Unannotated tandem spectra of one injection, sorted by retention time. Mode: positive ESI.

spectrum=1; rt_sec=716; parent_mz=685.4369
[125.032, 5]
[150.978, 6]
[172.041, 5]
[184.074, 20]
[190.999, 6]
[207.174, 7]
[225.044, 5]
[277.138, 5]
[285.008, 7]
[287.205, 5]
[292.019, 5]
[360.041, 5]
[371.105, 8]
[371.239, 5]
[383.204, 6]
[391.198, 8]
[633.590, 6]
[685.434, 100]
//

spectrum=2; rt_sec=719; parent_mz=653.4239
[123.078, 22]
[184.073, 35]
[189.008, 26]
[217.041, 17]
[222.082, 17]
[223.040, 20]
[247.058, 18]
[264.058, 21]
[301.142, 17]
[371.176, 28]
[391.206, 100]
[392.206, 38]
[393.193, 35]
[394.204, 25]
[569.234, 24]
[597.753, 17]
[627.049, 23]
[651.423, 24]
//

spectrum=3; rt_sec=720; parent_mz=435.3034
[86.097, 27]
[145.017, 9]
[153.019, 8]
[156.981, 8]
[163.016, 29]
[163.984, 9]
[170.993, 8]
[172.990, 6]
[184.073, 100]
[191.000, 8]
[197.006, 12]
[217.050, 6]
[229.047, 13]
[262.250, 10]
[265.269, 12]
[415.292, 6]
[433.254, 29]
[435.300, 20]
//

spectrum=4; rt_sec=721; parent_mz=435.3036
[86.097, 20]
[125.000, 8]
[140.987, 9]
[152.996, 9]
[181.026, 9]
[184.073, 100]
[191.036, 8]
[204.982, 12]
[229.044, 10]
[262.252, 13]
[264.263, 9]
[361.183, 12]
[424.294, 12]
[425.291, 10]
[426.301, 16]
[426.805, 9]
[433.256, 30]
[435.299, 28]
//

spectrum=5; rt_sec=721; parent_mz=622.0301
[184.074, 2]
[226.921, 2]
[227.924, 4]
[245.939, 3]
[269.943, 2]
[288.934, 2]
[290.933, 2]
[339.250, 10]
[393.960, 3]
[436.816, 2]
[455.985, 2]
[477.983, 3]
[540.009, 5]
[558.015, 2]
[619.418, 2]
[619.491, 32]
[620.499, 17]
[622.028, 100]
//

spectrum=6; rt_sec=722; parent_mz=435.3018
[86.096, 12]
[124.999, 18]
[140.985, 9]
[163.014, 8]
[184.074, 100]
[185.000, 6]
[191.011, 7]
[217.038, 6]
[219.063, 8]
[223.030, 7]
[262.259, 10]
[264.265, 13]
[265.070, 7]
[265.270, 7]
[360.179, 7]
[361.161, 10]
[425.294, 8]
[433.258, 20]
//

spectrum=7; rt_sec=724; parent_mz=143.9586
[77.003, 11]
[98.962, 8]
[99.970, 8]
[103.956, 25]
[114.953, 6]
[114.978, 7]
[115.965, 47]
[116.972, 20]
[121.968, 100]
[123.848, 5]
[125.957, 9]
[126.965, 9]
[128.959, 9]
[131.960, 10]
[132.966, 20]
//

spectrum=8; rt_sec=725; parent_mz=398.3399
[81.072, 25]
[86.100, 18]
[115.964, 19]
[117.956, 16]
[163.076, 15]
[165.033, 14]
[184.075, 100]
[225.073, 19]
[262.250, 17]
[263.277, 19]
[264.036, 19]
[264.264, 17]
[325.165, 25]
[333.823, 18]
[335.825, 23]
[352.846, 17]
[355.189, 22]
[380.338, 19]
//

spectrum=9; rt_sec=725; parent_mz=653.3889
[139.035, 7]
[141.131, 6]
[163.980, 7]
[176.997, 6]
[181.110, 6]
[184.980, 6]
[219.013, 6]
[239.073, 6]
[391.193, 11]
[393.190, 11]
[405.216, 8]
[414.347, 6]
[438.306, 6]
[484.264, 6]
[554.010, 6]
[621.531, 7]
[651.317, 7]
[653.395, 100]
//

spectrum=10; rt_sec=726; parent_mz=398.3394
[95.087, 14]
[109.103, 15]
[124.997, 13]
[139.078, 23]
[184.072, 100]
[250.253, 30]
[264.267, 25]
[275.095, 15]
[279.090, 19]
[280.096, 12]
[299.259, 12]
[317.835, 14]
[335.279, 16]
[351.827, 13]
[352.673, 14]
[352.843, 34]
[374.867, 13]
[379.317, 23]
//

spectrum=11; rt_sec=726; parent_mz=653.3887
[120.959, 8]
[133.089, 7]
[149.132, 8]
[177.043, 6]
[187.001, 7]
[249.085, 7]
[253.142, 15]
[261.221, 8]
[262.249, 8]
[271.145, 11]
[309.096, 7]
[343.140, 7]
[391.204, 15]
[419.185, 6]
[607.374, 7]
[609.385, 6]
[651.482, 9]
[653.387, 100]
//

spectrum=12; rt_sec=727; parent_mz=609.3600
[87.057, 7]
[137.060, 18]
[196.102, 8]
[197.012, 7]
[206.822, 5]
[207.024, 14]
[256.984, 7]
[264.265, 9]
[265.257, 6]
[326.888, 6]
[357.044, 6]
[379.815, 7]
[426.163, 6]
[434.296, 6]
[485.392, 6]
[560.643, 5]
[606.469, 6]
[609.363, 100]
//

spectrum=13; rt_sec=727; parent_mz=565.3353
[123.041, 9]
[165.032, 6]
[217.020, 6]
[224.083, 6]
[253.218, 6]
[272.989, 6]
[276.200, 5]
[283.281, 16]
[305.901, 8]
[316.062, 6]
[421.194, 5]
[445.703, 5]
[450.061, 7]
[483.280, 8]
[494.298, 6]
[521.004, 5]
[530.145, 6]
[565.336, 100]
//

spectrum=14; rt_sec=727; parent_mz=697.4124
[101.074, 6]
[115.074, 6]
[124.996, 7]
[155.028, 6]
[184.074, 31]
[186.985, 5]
[239.117, 6]
[250.080, 6]
[254.067, 5]
[275.072, 8]
[296.198, 7]
[305.139, 7]
[463.193, 6]
[542.202, 8]
[572.650, 6]
[625.314, 7]
[660.531, 6]
[697.415, 100]
//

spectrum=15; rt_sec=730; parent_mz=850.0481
[124.998, 4]
[181.958, 4]
[184.073, 31]
[185.078, 3]
[227.928, 7]
[248.915, 5]
[319.938, 4]
[358.181, 4]
[431.941, 5]
[478.334, 3]
[543.962, 6]
[577.513, 3]
[635.960, 3]
[675.985, 7]
[808.001, 100]
[808.997, 15]
[846.638, 3]
[850.047, 6]
//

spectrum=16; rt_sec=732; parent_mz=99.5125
[78.999, 25]
[86.946, 4]
[88.005, 68]
[89.002, 23]
[94.000, 5]
[97.009, 100]
[98.007, 14]
//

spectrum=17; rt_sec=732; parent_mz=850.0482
[125.000, 5]
[167.939, 5]
[184.073, 38]
[227.928, 5]
[245.930, 4]
[246.921, 3]
[275.968, 6]
[299.926, 4]
[319.931, 5]
[451.951, 4]
[478.326, 4]
[675.981, 11]
[693.987, 4]
[808.003, 100]
[809.001, 13]
[832.588, 4]
[847.645, 3]
[850.041, 15]
//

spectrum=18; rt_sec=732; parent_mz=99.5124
[78.999, 43]
[84.003, 4]
[88.005, 93]
[89.003, 38]
[91.988, 6]
[92.948, 6]
[93.001, 6]
[97.010, 100]
[98.007, 46]
//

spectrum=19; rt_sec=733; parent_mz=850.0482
[86.098, 5]
[125.002, 6]
[175.986, 10]
[184.074, 58]
[185.079, 9]
[225.040, 5]
[227.924, 7]
[275.967, 8]
[339.949, 6]
[388.984, 4]
[577.516, 7]
[655.979, 6]
[675.971, 14]
[760.578, 4]
[807.998, 100]
[809.012, 19]
[846.630, 6]
[847.583, 5]
//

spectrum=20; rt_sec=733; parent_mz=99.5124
[78.998, 12]
[83.999, 5]
[88.005, 32]
[89.001, 6]
[97.010, 100]
[97.056, 5]
[98.005, 18]
//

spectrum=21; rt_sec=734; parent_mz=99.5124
[78.998, 12]
[88.005, 51]
[89.003, 7]
[97.010, 100]
[98.007, 15]
//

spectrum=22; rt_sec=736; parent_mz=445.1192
[124.999, 19]
[128.983, 20]
[152.058, 20]
[157.016, 22]
[157.086, 32]
[169.010, 19]
[174.995, 38]
[184.071, 100]
[223.098, 34]
[253.086, 19]
[339.189, 39]
[359.028, 32]
[413.302, 25]
[421.025, 21]
[422.303, 32]
[429.102, 25]
[431.090, 21]
[431.802, 41]
//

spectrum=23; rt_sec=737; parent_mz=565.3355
[95.087, 6]
[121.104, 7]
[158.991, 6]
[222.867, 7]
[257.995, 6]
[263.198, 6]
[274.009, 7]
[282.284, 6]
[292.823, 7]
[310.306, 13]
[318.125, 7]
[328.346, 6]
[504.331, 6]
[524.223, 9]
[525.307, 6]
[544.469, 6]
[563.491, 7]
[565.334, 100]
//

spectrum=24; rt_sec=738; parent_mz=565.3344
[124.993, 5]
[156.034, 5]
[158.964, 6]
[184.071, 14]
[281.255, 5]
[283.274, 9]
[293.246, 6]
[309.951, 6]
[392.154, 6]
[437.332, 5]
[496.934, 5]
[506.427, 7]
[510.696, 5]
[515.288, 5]
[525.610, 7]
[546.005, 6]
[562.492, 9]
[565.338, 100]
//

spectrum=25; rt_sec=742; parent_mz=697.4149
[86.096, 5]
[124.049, 4]
[155.105, 4]
[157.068, 4]
[162.913, 4]
[183.102, 4]
[184.073, 18]
[214.126, 4]
[288.043, 4]
[294.105, 4]
[294.172, 5]
[376.709, 6]
[388.746, 4]
[399.883, 4]
[422.003, 4]
[514.180, 5]
[695.640, 4]
[697.414, 100]
//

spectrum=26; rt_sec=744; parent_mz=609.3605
[95.091, 5]
[97.066, 4]
[123.039, 4]
[125.001, 4]
[159.027, 4]
[171.105, 3]
[185.020, 4]
[234.112, 4]
[265.254, 3]
[310.304, 4]
[360.038, 4]
[450.729, 4]
[514.100, 4]
[529.051, 4]
[548.656, 4]
[562.095, 4]
[583.433, 4]
[609.362, 100]
//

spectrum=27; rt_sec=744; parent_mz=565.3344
[111.117, 4]
[149.097, 5]
[167.102, 4]
[189.015, 4]
[219.061, 4]
[267.017, 4]
[271.114, 5]
[282.279, 7]
[292.721, 5]
[310.327, 5]
[327.196, 5]
[361.089, 4]
[471.768, 5]
[545.482, 6]
[547.465, 4]
[562.306, 7]
[563.364, 5]
[565.334, 100]
//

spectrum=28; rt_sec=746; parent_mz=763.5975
[86.096, 3]
[125.000, 7]
[184.073, 100]
[185.077, 9]
[760.586, 20]
[761.588, 11]
//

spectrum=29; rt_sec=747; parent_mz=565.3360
[156.039, 5]
[183.140, 7]
[209.080, 5]
[250.003, 5]
[257.135, 5]
[267.120, 6]
[282.279, 13]
[299.300, 5]
[310.312, 18]
[313.164, 6]
[327.342, 5]
[385.357, 5]
[503.300, 5]
[527.476, 7]
[545.488, 9]
[547.513, 5]
[563.260, 5]
[565.337, 100]
//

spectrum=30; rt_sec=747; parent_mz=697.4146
[97.064, 4]
[112.083, 4]
[116.880, 4]
[137.058, 4]
[170.054, 4]
[184.075, 15]
[208.917, 5]
[252.013, 4]
[252.158, 5]
[277.175, 4]
[282.274, 4]
[289.201, 4]
[361.074, 5]
[374.736, 7]
[405.319, 4]
[427.199, 4]
[435.779, 4]
[697.414, 100]
//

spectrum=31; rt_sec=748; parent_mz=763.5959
[86.096, 3]
[125.000, 8]
[184.074, 100]
[185.077, 8]
[760.586, 21]
[761.590, 11]
//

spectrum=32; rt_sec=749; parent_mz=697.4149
[85.064, 5]
[115.964, 5]
[169.084, 4]
[184.073, 16]
[197.081, 4]
[211.061, 4]
[225.110, 3]
[282.089, 4]
[293.197, 5]
[358.960, 3]
[359.124, 4]
[359.189, 4]
[544.948, 4]
[560.455, 6]
[597.081, 3]
[676.614, 4]
[695.573, 4]
[697.406, 100]
//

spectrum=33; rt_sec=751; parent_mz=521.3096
[99.045, 8]
[101.061, 5]
[104.105, 9]
[110.033, 5]
[133.082, 5]
[153.098, 5]
[253.040, 5]
[261.170, 6]
[293.176, 5]
[299.062, 7]
[398.241, 5]
[438.166, 6]
[461.302, 7]
[473.161, 5]
[476.418, 7]
[492.757, 5]
[519.331, 6]
[521.305, 100]
//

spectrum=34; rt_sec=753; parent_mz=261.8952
[115.961, 15]
[128.031, 20]
[130.983, 16]
[141.082, 14]
[154.037, 24]
[166.183, 14]
[176.001, 20]
[185.969, 21]
[192.875, 30]
[210.883, 37]
[220.869, 18]
[234.909, 16]
[235.882, 14]
[239.899, 14]
[243.885, 20]
[251.914, 31]
[260.200, 14]
[261.896, 100]
//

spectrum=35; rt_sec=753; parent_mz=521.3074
[122.059, 7]
[163.146, 8]
[174.990, 7]
[175.017, 8]
[193.973, 9]
[265.249, 6]
[283.050, 9]
[295.151, 7]
[308.295, 9]
[326.933, 8]
[365.169, 11]
[435.207, 8]
[476.293, 7]
[477.285, 6]
[477.406, 8]
[500.226, 7]
[503.292, 8]
[521.314, 100]
//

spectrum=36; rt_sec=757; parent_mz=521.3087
[80.947, 8]
[93.071, 5]
[99.043, 4]
[115.076, 5]
[137.056, 6]
[163.146, 5]
[181.026, 4]
[199.061, 7]
[199.090, 4]
[221.129, 6]
[279.127, 7]
[300.059, 8]
[315.131, 4]
[327.099, 4]
[378.057, 4]
[449.203, 4]
[478.307, 6]
[521.308, 100]
//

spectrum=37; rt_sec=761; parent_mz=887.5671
[91.053, 13]
[125.000, 11]
[184.072, 33]
[203.177, 9]
[263.247, 10]
[265.997, 10]
[268.009, 9]
[283.021, 22]
[283.998, 43]
[284.999, 21]
[305.981, 10]
[306.985, 12]
[341.311, 26]
[625.513, 18]
[627.536, 100]
[628.543, 51]
[884.500, 12]
[885.550, 12]
//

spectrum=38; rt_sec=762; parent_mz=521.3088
[86.095, 3]
[109.002, 3]
[123.077, 3]
[149.070, 3]
[184.078, 3]
[189.151, 4]
[240.835, 5]
[252.115, 3]
[252.964, 3]
[271.122, 5]
[282.980, 3]
[283.151, 3]
[295.149, 3]
[309.152, 5]
[420.336, 3]
[490.259, 3]
[519.307, 6]
[521.307, 100]
//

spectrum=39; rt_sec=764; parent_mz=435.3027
[152.999, 11]
[163.017, 12]
[165.166, 9]
[177.085, 9]
[184.038, 10]
[184.074, 100]
[185.080, 14]
[193.889, 10]
[208.069, 9]
[222.190, 11]
[244.065, 9]
[265.273, 12]
[282.146, 10]
[321.266, 10]
[426.294, 15]
[426.781, 9]
[433.254, 80]
[435.303, 26]
//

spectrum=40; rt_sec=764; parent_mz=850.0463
[146.979, 3]
[154.994, 4]
[184.072, 33]
[227.929, 3]
[245.938, 8]
[248.914, 5]
[270.011, 3]
[299.926, 5]
[431.949, 3]
[563.967, 4]
[675.986, 11]
[808.000, 100]
[809.006, 8]
[850.058, 11]
//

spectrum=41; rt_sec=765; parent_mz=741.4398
[86.097, 3]
[125.000, 6]
[184.074, 100]
[185.085, 3]
[299.065, 5]
[315.140, 3]
[603.537, 20]
[604.542, 5]
[741.441, 37]
//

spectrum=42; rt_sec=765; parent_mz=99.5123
[78.999, 19]
[88.004, 58]
[89.002, 14]
[94.002, 3]
[97.010, 100]
[98.007, 9]
//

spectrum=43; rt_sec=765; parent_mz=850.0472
[184.074, 19]
[185.077, 4]
[227.928, 4]
[248.914, 4]
[256.967, 3]
[317.937, 3]
[675.982, 13]
[807.861, 4]
[807.998, 100]
[808.999, 20]
[847.599, 5]
[850.044, 14]
//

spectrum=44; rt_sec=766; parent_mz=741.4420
[85.100, 4]
[86.097, 5]
[124.999, 12]
[147.063, 4]
[184.038, 4]
[184.073, 100]
[185.075, 8]
[299.063, 9]
[308.300, 3]
[359.026, 3]
[360.050, 3]
[603.536, 17]
[604.543, 11]
[741.442, 35]
//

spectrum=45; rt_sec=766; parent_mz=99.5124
[78.999, 15]
[83.999, 6]
[84.994, 4]
[88.004, 42]
[89.001, 7]
[97.010, 100]
[98.009, 18]
//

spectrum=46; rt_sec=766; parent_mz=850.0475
[86.098, 11]
[124.999, 7]
[163.014, 5]
[184.074, 39]
[223.069, 4]
[227.924, 4]
[234.964, 5]
[247.940, 5]
[257.936, 4]
[299.925, 8]
[319.939, 5]
[484.154, 5]
[563.980, 10]
[577.503, 4]
[676.970, 5]
[808.001, 100]
[809.005, 21]
[850.047, 16]
//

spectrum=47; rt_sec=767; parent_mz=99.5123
[78.998, 15]
[84.993, 4]
[88.004, 60]
[89.002, 15]
[97.010, 100]
[98.005, 25]
//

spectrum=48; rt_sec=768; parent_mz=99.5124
[78.999, 12]
[88.005, 25]
[89.001, 13]
[97.010, 100]
[98.007, 24]
//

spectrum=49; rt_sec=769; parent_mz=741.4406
[124.999, 10]
[135.119, 3]
[149.040, 4]
[167.054, 4]
[184.073, 100]
[225.042, 4]
[281.055, 8]
[282.276, 3]
[299.064, 12]
[300.061, 3]
[355.080, 3]
[359.026, 10]
[360.025, 4]
[429.083, 4]
[603.528, 15]
[741.438, 39]
//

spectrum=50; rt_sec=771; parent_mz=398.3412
[115.072, 12]
[115.960, 16]
[119.081, 14]
[123.039, 13]
[125.137, 12]
[163.079, 18]
[165.091, 12]
[171.003, 12]
[184.073, 100]
[245.102, 13]
[250.243, 26]
[262.258, 28]
[264.268, 27]
[265.261, 30]
[349.844, 13]
[365.158, 14]
[394.978, 15]
[396.429, 12]
//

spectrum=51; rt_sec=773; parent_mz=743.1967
[149.045, 12]
[184.074, 100]
[185.079, 10]
[225.043, 10]
[239.095, 12]
[281.052, 15]
[299.063, 46]
[300.062, 12]
[301.061, 10]
[344.981, 9]
[355.072, 13]
[359.025, 14]
[415.038, 13]
[429.092, 13]
[431.090, 8]
[503.110, 11]
[603.535, 8]
[741.435, 31]
//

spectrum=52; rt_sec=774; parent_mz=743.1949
[147.064, 8]
[149.043, 12]
[167.055, 13]
[184.074, 100]
[225.043, 10]
[239.093, 15]
[281.050, 14]
[299.061, 61]
[300.064, 16]
[301.059, 9]
[355.068, 14]
[359.029, 20]
[360.026, 8]
[429.090, 13]
[503.111, 25]
[504.113, 14]
[603.535, 11]
[741.437, 40]
//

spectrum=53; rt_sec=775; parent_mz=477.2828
[109.099, 5]
[123.079, 5]
[133.000, 5]
[159.114, 5]
[172.891, 5]
[184.991, 5]
[192.915, 5]
[195.141, 6]
[238.881, 7]
[243.079, 6]
[245.060, 6]
[245.099, 5]
[259.978, 6]
[307.105, 5]
[307.826, 8]
[365.159, 13]
[417.364, 6]
[477.284, 100]
//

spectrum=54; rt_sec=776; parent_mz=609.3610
[109.109, 3]
[151.077, 4]
[177.080, 3]
[183.065, 4]
[190.108, 3]
[201.139, 3]
[228.131, 3]
[229.222, 3]
[250.256, 3]
[271.113, 5]
[271.152, 4]
[326.167, 3]
[360.932, 3]
[427.926, 4]
[459.341, 3]
[463.521, 3]
[490.583, 3]
[609.362, 100]
//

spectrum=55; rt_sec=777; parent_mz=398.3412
[86.102, 18]
[101.070, 19]
[115.968, 13]
[117.954, 14]
[124.998, 17]
[184.076, 100]
[223.087, 15]
[227.088, 15]
[232.169, 13]
[253.153, 14]
[260.078, 15]
[264.273, 36]
[265.266, 13]
[266.278, 15]
[299.164, 21]
[352.834, 21]
[379.066, 14]
[379.294, 22]
//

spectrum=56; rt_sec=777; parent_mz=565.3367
[123.113, 4]
[153.122, 3]
[159.062, 3]
[233.107, 3]
[259.959, 3]
[282.278, 6]
[288.158, 3]
[293.219, 3]
[310.311, 5]
[311.318, 6]
[338.178, 3]
[371.814, 3]
[387.013, 3]
[399.193, 3]
[522.612, 3]
[562.500, 5]
[563.492, 5]
[565.336, 100]
//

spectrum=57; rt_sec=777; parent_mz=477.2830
[109.128, 4]
[117.959, 6]
[142.971, 6]
[144.048, 6]
[184.063, 4]
[205.147, 5]
[207.133, 6]
[228.125, 6]
[243.243, 5]
[258.021, 5]
[363.171, 12]
[364.174, 6]
[365.145, 6]
[421.233, 8]
[447.227, 5]
[475.252, 6]
[475.272, 7]
[477.285, 100]
//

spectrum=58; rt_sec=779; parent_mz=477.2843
[95.089, 6]
[97.069, 7]
[124.120, 5]
[179.099, 6]
[193.082, 6]
[223.092, 6]
[247.169, 6]
[251.047, 13]
[252.127, 6]
[364.193, 6]
[413.250, 6]
[419.245, 6]
[435.324, 6]
[458.737, 7]
[475.215, 10]
[475.320, 6]
[475.404, 9]
[477.283, 100]
//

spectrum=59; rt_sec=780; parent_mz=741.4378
[125.005, 4]
[184.074, 100]
[299.062, 4]
[503.105, 4]
[603.531, 4]
[604.550, 7]
[741.438, 36]
//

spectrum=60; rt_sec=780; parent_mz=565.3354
[118.101, 4]
[167.110, 3]
[177.092, 4]
[184.073, 4]
[209.041, 3]
[213.116, 4]
[220.872, 4]
[229.080, 4]
[282.280, 14]
[282.847, 3]
[298.990, 3]
[310.312, 7]
[375.354, 3]
[409.760, 3]
[499.709, 3]
[503.484, 3]
[563.558, 4]
[565.334, 100]
//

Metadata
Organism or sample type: Homo sapiens
Acquired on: maXis 4G
Study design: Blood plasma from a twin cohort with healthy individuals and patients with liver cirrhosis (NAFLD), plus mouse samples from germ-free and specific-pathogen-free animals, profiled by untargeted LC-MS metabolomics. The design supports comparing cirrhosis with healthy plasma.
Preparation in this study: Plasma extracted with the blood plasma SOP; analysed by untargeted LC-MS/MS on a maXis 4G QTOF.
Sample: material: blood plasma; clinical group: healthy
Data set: Nobel twin study blood plasma
Keywords: blood, serum, twins, NAFLD, Cirrhosis
Repository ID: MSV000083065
